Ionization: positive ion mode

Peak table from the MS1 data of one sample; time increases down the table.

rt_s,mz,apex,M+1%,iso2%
160,483.207,3.0e1,-,-
160,382.176,1.9e1,-,-
161,111.021,1.3e1,-,-
161,115.971,1.2e1,-,-
162,202.114,4.8e1,-,-
162,222.141,1.8e1,-,-
163,286.180,2.2e1,-,-
164,102.099,2.5e1,-,-
164,114.975,1.3e1,-,-
164,120.088,1.0e1,-,-
164,132.105,9.9e0,-,-
164,279.141,4.8e1,-,-
164,281.155,3.1e1,-,-
164,177.064,1.7e1,-,-
164,201.130,1.4e1,-,-
165,171.034,1.8e1,-,-
165,158.087,2.3e1,-,-
165,111.027,1.4e1,-,-
166,113.967,4.2e1,-,-
167,260.169,5.0e1,-,-
167,120.084,9.1e0,-,-
169,115.968,8.1e0,-,-
170,346.203,2.6e1,-,-
170,185.992,1.9e1,-,-
171,130.970,2.3e1,-,-
173,189.128,4.3e1,-,-
173,143.124,1.8e1,-,-
173,114.975,1.2e1,-,-
173,113.970,4.8e1,-,-
173,110.018,8.1e0,-,-
174,379.156,1.3e1,-,-
174,201.016,9.1e0,-,-
175,360.220,3.6e1,-,-
176,229.167,2.7e1,-,-
176,328.209,2.1e1,-,-
176,335.123,5.4e1,-,-
176,135.107,5.0e1,-,-
176,314.190,3.8e1,-,-
176,229.161,3.5e1,-,-
177,185.992,1.0e1,-,-
177,112.018,1.0e1,-,-
177,430.196,4.2e1,-,-
178,332.224,4.6e1,-,-
179,115.968,9.4e0,-,-
179,358.200,1.7e1,-,-
181,113.970,5.7e1,-,-
182,159.970,8.1e0,-,-
182,373.258,2.1e1,-,-
183,102.095,2.8e1,-,-
183,186.967,1.8e1,-,-
183,206.054,2.9e1,-,-
183,431.240,8.6e0,-,-
184,158.967,4.2e1,-,-
184,115.973,8.1e0,-,-
184,110.024,9.1e0,-,-
185,114.971,1.0e1,-,-
186,259.055,9.1e0,-,-
187,302.218,1.5e1,-,-
188,265.162,5.2e1,-,-
189,128.959,3.3e1,-,-
189,111.021,1.5e1,-,-
191,128.955,2.6e1,-,-
191,192.069,1.5e1,-,-
192,263.146,3.1e1,-,-
193,303.153,3.5e1,-,-
193,207.073,4.2e1,-,-
194,483.054,4.8e1,-,-
194,743.225,3.1e1,-,-
194,130.968,2.3e1,-,-
194,177.063,1.3e1,-,-
195,166.096,1.5e1,-,-
195,113.968,5.1e1,-,-
196,185.998,1.0e1,-,-
197,155.002,2.0e1,-,-
197,182.995,1.2e1,-,-
198,111.988,1.0e1,-,-
198,277.127,3.0e1,-,-
198,111.022,2.3e1,-,-
198,420.137,1.5e1,-,-
199,513.061,2.9e1,-,-
199,375.239,1.6e1,-,-
200,158.970,4.7e1,-,-
200,757.229,3.7e1,-,-
201,781.452,2.9e1,-,-
201,222.125,1.4e1,-,-
203,102.096,2.3e1,-,-
203,600.188,3.3e1,-,-
204,128.956,3.2e1,-,-
205,158.967,4.3e1,-,-
205,259.119,1.6e1,-,-
207,303.155,3.3e1,-,-
208,185.988,1.2e1,-,-
208,694.102,9.1e0,-,-
208,197.086,2.6e1,-,-
209,307.182,1.1e1,-,-
211,128.962,3.3e1,-,-
211,259.118,2.2e1,-,-
212,130.975,2.5e1,-,-
212,457.120,5.7e1,-,-
212,158.967,4.4e1,-,-
